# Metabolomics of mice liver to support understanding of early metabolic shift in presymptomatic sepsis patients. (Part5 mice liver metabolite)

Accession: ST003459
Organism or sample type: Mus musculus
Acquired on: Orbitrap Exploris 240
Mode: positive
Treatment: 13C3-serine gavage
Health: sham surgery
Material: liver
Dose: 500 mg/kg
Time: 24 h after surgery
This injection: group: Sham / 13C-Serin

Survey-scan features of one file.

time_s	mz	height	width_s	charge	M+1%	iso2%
482	83.060	1.4e5	7	-	-	-
482	376.298	6.0e5	17	-	-	-
482	198.185	5.4e5	3	-	-	-
482	85.065	1.3e5	46	-	-	-
482	186.149	1.2e5	5	-	-	-
483	249.148	2.0e5	7	-	-	-
484	288.290	9.7e5	7	-	-	-
484	227.201	7.8e5	3	-	-	-
484	384.274	3.3e5	5	-	-	-
484	141.102	1.8e5	57	-	-	-
484	302.269	1.1e6	3	-	-	-
484	119.086	7.3e5	3	-	-	-
484	437.194	6.8e5	3	-	-	-
484	446.254	6.8e5	3	-	-	-
484	341.305	4.7e5	10	1	22	-
484	304.894	4.3e5	76	-	-	-
484	319.175	3.6e5	3	-	-	-
484	210.185	2.4e5	3	-	-	-
484	217.106	2.2e5	9	-	-	-
485	219.138	9.2e5	3	-	-	-
485	616.177	6.2e5	3	-	-	-
485	173.154	3.3e5	4	-	-	-
485	184.170	3.2e5	5	-	-	-
485	255.158	2.4e5	8	-	-	-
485	251.173	2.3e5	3	-	-	-
485	115.112	2.2e5	3	-	-	-
485	226.951	2.1e5	44	-	-	-
485	281.247	1.4e5	74	-	-	-
485	215.164	1.4e5	3	-	-	-
485	117.091	1.4e5	3	-	-	-
485	313.274	1.4e5	7	-	-	-
485	227.127	1.2e5	3	-	-	-
485	172.153	1.1e5	7	-	-	-
486	359.316	7.7e5	12	-	-	-
486	254.211	4.9e5	3	-	-	-
486	620.364	3.7e5	3	-	-	-
486	271.188	3.4e5	4	-	-	-
486	230.248	8.5e5	3	-	-	-
486	214.253	5.2e5	3	-	-	-
486	102.128	1.1e5	12	-	-	-
487	283.188	3.2e5	3	-	-	-
487	217.122	2.4e5	6	-	-	-
487	127.956	1.2e5	14	-	-	-
488	143.070	4.2e5	3	-	-	-
488	331.217	3.3e5	4	-	-	-
488	111.044	3.0e5	3	-	-	-
488	193.159	2.5e5	6	-	-	-
488	175.148	1.6e5	5	-	-	-
488	115.075	1.2e5	11	-	-	-
488	189.112	8.2e5	3	-	-	-
488	129.055	6.8e5	3	-	-	-
488	253.180	3.9e5	7	-	-	-
488	430.346	3.3e5	3	-	-	-
488	377.301	2.0e5	14	-	-	-
488	107.086	1.4e5	40	-	-	-
488	100.112	1.4e5	43	-	-	-
488	153.091	1.4e5	35	-	-	-
488	119.959	1.3e5	18	-	-	-
488	251.163	1.3e5	12	-	-	-
488	115.038	1.3e5	5	-	-	-
489	249.146	8.3e5	3	-	-	-
489	177.127	3.1e5	4	-	-	-
489	253.141	3.0e5	4	-	-	-
489	153.127	2.9e5	3	-	-	-
489	149.060	2.9e5	3	-	-	-
489	219.174	2.6e5	9	-	-	-
489	149.132	2.2e5	4	-	-	-
489	239.200	2.0e5	5	-	-	-
489	447.346	1.5e5	47	-	-	-
489	310.310	1.2e5	15	-	-	-
490	278.209	1.2e6	4	1	13	-
490	221.117	1.2e6	3	-	-	-
490	290.269	1.1e6	3	-	-	-
490	277.180	8.8e5	3	-	-	-
490	310.235	7.4e5	4	-	-	-
490	135.080	4.3e5	3	-	-	-
490	294.206	3.2e5	3	-	-	-
490	87.084	2.3e5	12	-	-	-
490	243.243	2.1e5	3	-	-	-
490	167.143	1.4e5	3	-	-	-
490	388.254	1.3e5	48	-	-	-
490	128.071	1.2e5	20	-	-	-
490	251.186	1.1e5	7	-	-	-
490	387.193	3.5e5	3	-	-	-
490	182.009	2.2e5	4	-	-	-
490	269.211	1.5e5	19	-	-	-
490	84.081	1.0e5	13	-	-	-
490	295.226	8.9e4	7	-	-	-
491	247.227	1.2e5	4	-	-	-
491	413.266	1.0e5	4	-	-	-
492	252.172	2.9e5	3	-	-	-
492	186.149	1.4e5	14	-	-	-
492	378.813	1.3e5	41	-	-	-
492	269.247	1.2e5	36	-	-	-
493	311.128	5.1e5	3	-	-	-
493	223.075	3.7e5	3	-	-	-
493	451.353	2.9e5	3	-	-	-
493	356.186	2.2e5	5	-	-	-
493	363.099	2.1e5	5	-	-	-
493	371.315	1.2e5	15	-	-	-
493	678.338	1.2e5	10	-	-	-
493	131.961	1.0e5	5	-	-	-
493	298.207	1.0e5	5	-	-	-
494	230.248	4.9e5	4	-	-	-
494	344.243	2.4e5	3	-	-	-
494	298.877	1.2e5	39	-	-	-
494	236.072	1.1e5	10	-	-	-
494	282.204	9.0e4	4	-	-	-
494	177.055	7.4e5	3	-	-	-
494	129.127	3.8e5	3	-	-	-
494	177.993	1.4e5	5	-	-	-
495	239.162	9.2e5	5	-	-	-
495	667.414	7.9e5	3	-	-	-
495	163.039	4.3e5	4	-	-	-
495	251.128	3.4e5	3	-	-	-
495	217.143	2.0e5	22	-	-	-
495	203.143	1.6e5	3	-	-	-
495	271.227	1.1e5	7	-	-	-
496	601.876	1.1e6	3	-	-	-
496	645.401	9.9e5	3	-	-	-
496	111.117	8.8e5	5	-	-	-
496	304.300	7.7e5	3	-	-	-
496	263.082	5.2e5	4	-	-	-
496	217.162	1.9e5	8	-	-	-
496	181.122	1.3e5	36	-	-	-
496	176.972	1.1e5	11	-	-	-
496	120.102	1.0e5	9	-	-	-
496	229.143	6.3e5	3	-	-	-
496	99.008	3.0e5	3	-	-	-
496	343.209	2.2e5	3	-	-	-
496	200.173	1.7e5	10	-	-	-
496	113.096	1.2e5	11	-	-	-
496	183.078	1.2e5	40	-	-	-
496	285.242	1.1e5	5	-	-	-
496	369.384	1.0e5	4	-	-	-
497	315.093	7.3e5	3	-	-	-
497	447.283	7.2e5	3	-	-	-
497	337.075	6.0e5	3	-	-	-
497	469.798	5.7e5	4	-	-	-
497	224.062	5.2e5	3	-	-	-
497	430.888	4.9e5	3	-	-	-
497	332.119	4.7e5	3	-	-	-
497	299.062	4.5e5	3	-	-	-
497	432.885	4.0e5	3	-	-	-
497	225.060	3.8e5	3	-	-	-
497	298.082	3.6e5	3	-	-	-
497	452.870	2.7e5	3	-	-	-
497	428.891	2.4e5	3	-	-	-
497	243.195	2.3e5	11	-	-	-
497	789.482	2.0e5	3	-	-	-
497	90.091	1.4e5	42	-	-	-
497	130.086	1.2e5	10	-	-	-
497	654.258	1.1e5	9	-	-	-
497	268.227	6.9e5	4	-	-	-
497	700.427	5.6e5	3	-	-	-
497	656.400	4.5e5	3	-	-	-
497	425.270	4.0e5	3	-	-	-
497	698.264	3.2e5	55	-	-	-
497	290.209	2.7e5	5	-	-	-
497	172.152	1.3e5	37	-	-	-
499	325.201	4.6e5	3	-	-	-
499	711.440	2.6e5	7	2	74	-
499	567.364	1.4e5	3	-	-	-
499	667.414	8.2e5	4	2	66	-
499	689.427	4.7e5	4	2	78	-
499	185.154	4.2e5	3	-	-	-
499	167.143	2.9e5	4	-	-	-
499	267.157	2.2e5	3	-	-	-
499	279.195	2.1e5	3	-	-	-
499	149.132	1.5e5	6	-	-	-
499	158.096	9.7e4	28	-	-	-
499	129.052	9.6e4	20	-	-	-
500	209.190	8.9e5	4	-	-	-
500	135.117	4.2e5	5	-	-	-
500	337.271	3.5e5	12	-	-	-
500	97.065	1.5e5	14	-	-	-
500	121.101	1.5e5	16	-	-	-
500	115.038	1.1e5	3	-	-	-
501	249.183	1.0e6	3	-	-	-
501	191.179	8.7e5	4	-	-	-
501	310.201	6.3e5	3	-	-	-
501	153.127	3.4e5	4	-	-	-
501	315.157	3.3e5	3	-	-	-
501	183.174	1.6e5	26	-	-	-
501	288.922	1.2e5	36	-	-	-
501	294.206	1.1e6	3	-	-	-
501	221.117	5.2e5	3	-	-	-
501	277.180	3.1e5	4	-	-	-
501	307.248	2.7e5	5	-	-	-
501	237.185	2.5e5	10	-	-	-
501	460.781	2.1e5	12	-	-	-
501	83.060	1.4e5	54	-	-	-
501	141.091	1.3e5	26	-	-	-
501	125.096	1.0e5	11	-	-	-
502	876.531	9.8e5	3	1	39	12
502	920.558	5.1e5	4	1	53	-
502	272.258	3.6e5	3	-	-	-
502	288.253	3.1e5	5	-	-	-
502	964.585	2.9e5	3	1	64	-
502	416.756	2.2e5	3	-	-	-
